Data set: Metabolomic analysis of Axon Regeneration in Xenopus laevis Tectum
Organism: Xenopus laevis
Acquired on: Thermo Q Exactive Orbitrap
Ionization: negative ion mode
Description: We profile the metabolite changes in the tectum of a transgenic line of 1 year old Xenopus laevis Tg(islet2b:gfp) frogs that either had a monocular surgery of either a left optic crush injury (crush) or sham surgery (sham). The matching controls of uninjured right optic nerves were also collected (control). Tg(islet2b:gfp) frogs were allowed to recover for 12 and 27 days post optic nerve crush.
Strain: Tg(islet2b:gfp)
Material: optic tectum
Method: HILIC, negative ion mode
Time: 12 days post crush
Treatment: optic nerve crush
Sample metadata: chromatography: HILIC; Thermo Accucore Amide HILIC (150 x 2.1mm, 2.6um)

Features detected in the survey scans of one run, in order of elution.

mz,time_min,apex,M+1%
172.8672,2.80,3.0e4,-
144.9909,2.80,2.9e4,-
194.9881,2.80,2.9e4,-
254.0123,2.80,2.8e4,10
252.0143,2.80,2.7e4,-
189.9310,2.80,2.7e4,-
123.9010,2.80,2.5e4,-
176.8167,2.80,2.5e4,-
231.9315,2.80,2.3e4,-
245.7524,2.80,2.0e4,-
298.0966,2.80,1.9e4,-
182.8961,2.80,1.9e4,-
129.9748,2.80,1.9e4,-
155.9697,2.80,1.7e4,-
214.8796,2.80,1.7e4,-
224.8267,2.80,1.6e4,-
204.7911,2.80,1.6e4,-
287.0781,2.80,1.6e4,-
316.9481,2.80,1.6e4,-
222.8296,2.80,1.6e4,-
235.9260,2.80,1.5e4,-
232.1090,2.80,1.5e4,-
321.1030,2.80,1.4e4,-
249.0993,2.80,1.4e4,-
284.0810,2.80,1.4e4,-
136.9088,2.80,1.3e4,-
173.0042,2.80,1.3e4,-
191.8546,2.80,1.3e4,-
206.7889,2.80,1.3e4,-
190.0538,2.80,1.2e4,-
208.7862,2.80,1.2e4,-
263.1152,2.80,1.2e4,-
594.3227,2.80,1.1e4,34
179.9021,2.80,1.1e4,-
114.0163,2.80,1.1e4,-
188.9326,2.80,1.1e4,-
203.0182,2.80,1.1e4,-
311.1689,2.80,1.1e4,-
126.8800,2.80,1.0e4,-
408.1795,2.80,9.6e3,-
207.9182,2.80,9.4e3,-
368.0843,2.80,9.4e3,-
139.0061,2.80,9.1e3,-
157.8715,2.80,8.8e3,-
121.0033,2.80,8.4e3,-
182.9880,2.80,8.3e3,-
254.0802,2.80,8.1e3,-
423.2072,2.80,8.0e3,-
126.9040,2.80,7.7e3,-
318.0873,2.80,7.6e3,-
252.1087,2.80,7.4e3,-
245.9474,2.80,7.3e3,-
146.9651,2.80,7.2e3,-
258.8191,2.80,7.1e3,-
150.9407,2.80,7.1e3,-
208.8265,2.80,7.1e3,-
119.9459,2.80,7.0e3,-
258.9160,2.80,6.9e3,-
257.0469,2.80,6.7e3,-
157.9668,2.80,6.2e3,-
249.9420,2.80,6.2e3,-
225.8971,2.80,6.1e3,-
169.8733,2.80,6.1e3,-
275.8243,2.80,6.1e3,-
210.8235,2.80,6.0e3,-
170.0231,2.80,5.9e3,-
518.0747,2.80,5.7e3,-
253.8269,2.80,5.6e3,-
185.0216,2.80,5.6e3,-
157.8622,2.80,5.5e3,-
264.1357,2.80,5.1e3,-
157.8701,2.80,5.1e3,-
179.8398,2.80,4.9e3,-
237.7650,2.80,4.7e3,-
145.0497,2.80,4.4e3,-
279.0392,2.80,4.4e3,-
159.8593,2.80,4.2e3,-
486.0687,2.80,4.1e3,-
337.0815,2.80,4.0e3,-
232.9294,2.80,4.0e3,-
436.0716,2.80,3.9e3,-
124.9540,2.80,3.9e3,-
174.8642,2.80,3.9e3,-
233.8083,2.80,3.9e3,-
217.8654,2.80,3.8e3,-
87.7162,2.80,3.8e3,-
171.8703,2.80,3.7e3,-
348.9494,2.80,3.6e3,-
635.7516,2.80,3.5e3,-
297.1533,2.80,3.4e3,-
191.9289,2.80,3.3e3,-
297.8694,2.80,3.1e3,-
192.9894,2.80,3.0e3,-
273.8275,2.80,3.0e3,-
148.9517,2.82,1.2e4,-
84.9894,2.82,7.8e3,-
224.9826,2.82,7.6e3,-
118.0135,2.84,9.9e3,-
102.9557,2.84,6.9e3,-
142.8957,2.84,3.6e3,-
128.9586,2.85,5.6e4,-
137.0082,2.85,5.1e4,-
107.9927,2.85,4.4e4,-
105.0182,2.85,1.4e4,-
180.8116,2.85,5.0e3,-
164.8353,2.89,2.5e4,-
194.9881,2.91,2.3e4,-
107.9927,2.91,1.7e4,-
197.8129,2.91,1.1e4,-
162.9816,2.92,6.1e4,-
172.0912,2.92,2.5e4,-
300.0969,2.92,2.2e4,-
112.9865,2.92,1.5e4,-
130.9915,2.92,3.4e3,-
182.9880,2.94,7.0e3,-
353.0764,2.94,3.2e3,-
180.9725,2.96,5.5e4,-
189.8576,2.96,5.5e4,-
243.7553,2.96,4.9e4,-
239.7603,2.96,4.7e4,-
248.9606,2.96,4.2e4,-
180.8991,2.96,3.6e4,-
171.0072,2.96,3.5e4,-
181.0362,2.96,3.3e4,-
155.8733,2.96,3.0e4,-
136.8610,2.96,2.9e4,-
209.8334,2.96,2.6e4,-
316.9483,2.96,2.3e4,-
197.8025,2.96,2.2e4,-
129.9748,2.96,2.0e4,-
134.0463,2.96,2.0e4,-
197.8120,2.96,1.9e4,-
164.0040,2.96,1.9e4,-
218.1031,2.96,1.9e4,-
166.8325,2.96,1.8e4,-
107.9927,2.96,1.8e4,-
195.8056,2.96,1.7e4,-
245.7525,2.96,1.7e4,-
195.8152,2.96,1.6e4,-
231.0709,2.96,1.4e4,-
110.9989,2.96,1.4e4,-
196.9465,2.96,1.2e4,-
173.0043,2.96,1.2e4,-
199.7994,2.96,1.1e4,-
119.9459,2.96,9.1e3,-
199.8094,2.96,8.9e3,-
197.8011,2.96,8.5e3,-
177.8441,2.96,8.4e3,-
384.9359,2.96,7.8e3,-
118.9297,2.96,7.4e3,-
159.8444,2.96,7.0e3,-
190.8940,2.96,6.3e3,-
332.9224,2.96,6.2e3,-
164.8992,2.96,6.2e3,-
102.9556,2.96,6.1e3,-
195.8042,2.96,5.8e3,-
126.8800,2.96,5.8e3,-
339.2002,2.96,5.7e3,-
128.8771,2.96,5.6e3,-
238.9317,2.96,5.5e3,-
218.9925,2.96,5.4e3,-
267.9532,2.96,5.3e3,-
170.9435,2.96,5.1e3,-
141.8671,2.96,5.0e3,-
271.0066,2.96,5.0e3,-
163.8462,2.96,4.8e3,-
161.8491,2.96,4.5e3,-
429.1451,2.96,4.4e3,-
209.0039,2.96,4.1e3,-
432.0967,2.96,4.1e3,-
261.8133,2.96,4.0e3,-
182.0220,2.96,4.0e3,-
172.0268,2.96,4.0e3,-
145.9489,2.96,3.9e3,-
195.8178,2.96,3.9e3,-
409.1917,2.96,3.9e3,-
247.7897,2.96,3.7e3,-
498.2801,2.96,3.6e3,-
169.9281,2.96,3.3e3,-
299.8663,2.96,3.2e3,-
172.0738,2.96,3.0e3,-
68.9936,2.96,3.0e3,-
194.9882,2.98,2.1e4,-
150.9408,2.99,6.6e3,-
300.0315,2.99,6.2e3,-
140.9118,2.99,5.7e3,-
245.9888,2.99,4.1e3,-
238.0930,2.99,3.6e3,-
302.0285,2.99,3.5e3,-
378.9455,2.99,3.3e3,-
71.5204,2.99,3.0e3,-
309.0667,2.99,2.9e3,-
381.1605,3.01,5.5e4,23
128.9586,3.01,4.8e4,-
386.0750,3.01,4.2e4,13
391.1894,3.01,4.0e4,28
328.1282,3.01,3.7e4,23
139.0010,3.01,3.4e4,-
158.8459,3.01,2.8e4,-
345.1836,3.01,2.2e4,18
314.1126,3.01,2.2e4,22
186.0014,3.01,2.1e4,-
298.0967,3.01,2.1e4,13
418.0814,3.01,2.0e4,-
246.1249,3.01,1.7e4,-
222.0801,3.01,1.7e4,-
250.1118,3.01,1.7e4,-
153.9913,3.01,1.5e4,-
185.0217,3.01,1.3e4,-
118.0036,3.01,1.3e4,-
277.1308,3.01,1.2e4,-
219.8551,3.01,1.2e4,-
236.0959,3.01,1.2e4,-
129.9748,3.01,1.1e4,-
105.9593,3.01,1.1e4,-
298.9432,3.01,1.0e4,-
188.8970,3.01,9.4e3,-
163.8387,3.01,9.0e3,-
254.0803,3.01,8.6e3,-
264.9347,3.01,8.2e3,-
204.7912,3.01,8.0e3,-
257.0467,3.01,7.9e3,-
138.0046,3.01,7.8e3,-
179.8413,3.01,6.9e3,-
302.0651,3.01,6.2e3,-
256.8220,3.01,6.1e3,-
245.7928,3.01,6.0e3,-
131.0353,3.01,5.7e3,-
181.8368,3.01,5.7e3,-
258.8192,3.01,5.6e3,-
408.1795,3.01,5.4e3,-
89.0232,3.01,5.4e3,-
433.2361,3.01,5.2e3,-
115.0026,3.01,4.7e3,-
438.2436,3.01,4.5e3,-
131.9892,3.01,4.2e3,-
223.8493,3.01,4.0e3,-
362.9701,3.01,3.9e3,-
159.8686,3.01,3.6e3,-
117.0195,3.01,3.6e3,-
183.9197,3.01,3.5e3,-
112.9725,3.01,3.4e3,-
486.0686,3.01,3.3e3,-
459.1768,3.01,3.1e3,-
233.0069,3.01,2.9e3,-
189.8575,3.03,5.3e4,-
173.0844,3.03,5.1e4,10
107.9927,3.03,4.1e4,-
105.0182,3.03,2.7e4,-
336.0781,3.03,2.1e4,-
260.1407,3.03,1.7e4,19
164.0041,3.03,1.7e4,-
232.1090,3.03,1.7e4,-
220.8140,3.03,1.5e4,-
270.0655,3.03,1.4e4,15
155.9697,3.03,1.2e4,-
321.1030,3.03,1.2e4,-
138.8592,3.03,1.1e4,-
249.0994,3.03,1.0e4,-
126.9349,3.03,8.6e3,-
318.0874,3.03,7.5e3,-
236.0807,3.03,7.3e3,-
293.0896,3.03,6.9e3,-
219.0905,3.03,6.3e3,-
117.0183,3.03,6.2e3,-
195.0505,3.03,5.8e3,-
252.1088,3.03,5.3e3,-
203.8440,3.03,5.3e3,-
789.4342,3.03,4.4e3,-
104.9527,3.03,3.8e3,-
91.8757,3.03,3.6e3,-
789.4190,3.03,3.1e3,-
148.0065,3.05,5.8e4,5
259.8165,3.05,3.3e4,-
172.0912,3.05,3.2e4,-
218.8169,3.05,1.6e4,-
284.0812,3.05,1.5e4,-
228.9939,3.05,1.4e4,-
287.0782,3.05,1.3e4,20
172.0923,3.05,1.2e4,-
162.9021,3.05,9.1e3,-
121.0033,3.05,8.3e3,-
368.0843,3.05,8.1e3,-
136.9088,3.05,7.1e3,-
172.0934,3.05,6.3e3,-
209.0613,3.05,6.2e3,-
125.8981,3.05,5.8e3,-
264.1357,3.05,5.6e3,-
419.2207,3.05,5.5e3,-
253.8270,3.05,5.5e3,-
224.0772,3.05,4.3e3,-
311.8847,3.05,4.0e3,-
309.8875,3.05,3.6e3,-
993.3528,3.05,3.3e3,-
129.0183,3.05,3.2e3,-
335.9987,3.05,3.2e3,-
297.1533,3.05,3.1e3,-
380.9424,3.05,3.1e3,-
287.1516,3.05,3.1e3,-
197.0312,3.06,2.2e4,-
197.8123,3.06,1.7e4,-
187.0023,3.06,1.5e4,-
88.0028,3.06,9.0e3,-
87.7167,3.06,3.4e3,-
221.8522,3.08,1.4e4,-
197.8030,3.08,1.3e4,-
130.9557,3.08,1.2e4,-
118.0135,3.08,1.2e4,-
105.9593,3.08,1.1e4,-
135.0037,3.08,7.4e3,-
185.8651,3.08,6.3e3,-
288.0882,3.08,6.2e3,-
265.0193,3.08,5.6e3,-
107.9846,3.08,5.2e3,-
222.8111,3.08,5.1e3,-
172.0800,3.08,5.1e3,-
197.8160,3.08,4.7e3,-
188.9993,3.08,4.4e3,-
135.0748,3.08,4.3e3,-
419.0847,3.08,4.1e3,-
112.9804,3.08,3.6e3,-
103.0025,3.08,3.4e3,-
80.9736,3.12,7.0e4,-
139.0010,3.12,2.1e4,-
273.8274,3.12,3.6e3,-
191.9309,3.12,3.0e3,-
221.8003,3.12,2.9e3,-
135.0302,3.15,5.4e4,-
198.8079,3.15,4.0e4,-
234.9875,3.15,3.5e4,-
172.0840,3.15,2.4e4,-
214.0215,3.15,2.4e4,-
231.9315,3.15,2.0e4,-
156.0558,3.15,1.5e4,-
236.9846,3.15,1.3e4,-
128.9319,3.15,7.9e3,-
352.0729,3.19,1.8e4,-
224.9825,3.20,8.7e3,-
84.9894,3.20,7.8e3,-
187.8604,3.24,1.6e4,-
164.0038,3.26,6.3e3,-
186.0014,3.27,1.8e4,-
107.9927,3.27,1.5e4,-
190.9998,3.27,6.0e3,-
118.0135,3.27,4.6e3,-
155.9697,3.27,4.0e3,-
82.9706,3.29,5.2e4,-
198.8079,3.31,3.4e4,-
144.9909,3.31,3.0e4,3
194.9881,3.31,1.8e4,-
135.9700,3.31,1.6e4,-
139.0010,3.31,1.4e4,-
156.0559,3.31,1.4e4,-
187.8604,3.31,1.3e4,-
245.9474,3.31,6.3e3,-
218.1031,3.31,3.5e3,-
220.8139,3.31,3.2e3,-
172.0271,3.31,3.1e3,-
196.8109,3.33,2.4e4,-
131.0349,3.33,2.9e3,-
219.0966,3.38,6.3e4,6
128.9586,3.38,2.6e4,-
172.0911,3.38,2.5e4,-
172.0833,3.38,2.2e4,-
234.9875,3.38,2.2e4,-
135.0302,3.38,1.8e4,-
246.1248,3.38,1.6e4,-
180.9724,3.38,1.3e4,-
214.0214,3.38,1.2e4,-
189.8575,3.38,9.5e3,-
236.9846,3.38,7.5e3,-
197.0312,3.38,7.4e3,-
138.8592,3.38,7.3e3,-
187.0023,3.38,6.5e3,-
182.9880,3.38,6.2e3,-
185.0216,3.38,6.0e3,-
265.0192,3.38,4.3e3,-
84.9499,3.40,6.6e4,-
82.9706,3.40,5.7e4,-
174.0940,3.40,1.8e4,-
105.0181,3.40,1.4e4,-
172.0821,3.40,7.4e3,21
102.9556,3.40,4.6e3,-
249.9421,3.40,4.4e3,-
171.0071,3.40,4.2e3,-
119.9927,3.40,3.3e3,-
296.9817,3.40,3.2e3,-
197.8022,3.43,9.4e3,-
190.9279,3.47,6.5e4,-
255.8222,3.47,5.3e4,-
257.8193,3.47,4.9e4,-
173.0844,3.47,4.8e4,12
148.0065,3.47,4.7e4,-
196.8109,3.47,4.7e4,-
391.1893,3.47,4.1e4,25
68.9944,3.47,3.8e4,-
158.8458,3.47,3.1e4,-
386.0750,3.47,2.6e4,-
180.9724,3.47,2.3e4,-
144.9909,3.47,2.1e4,-
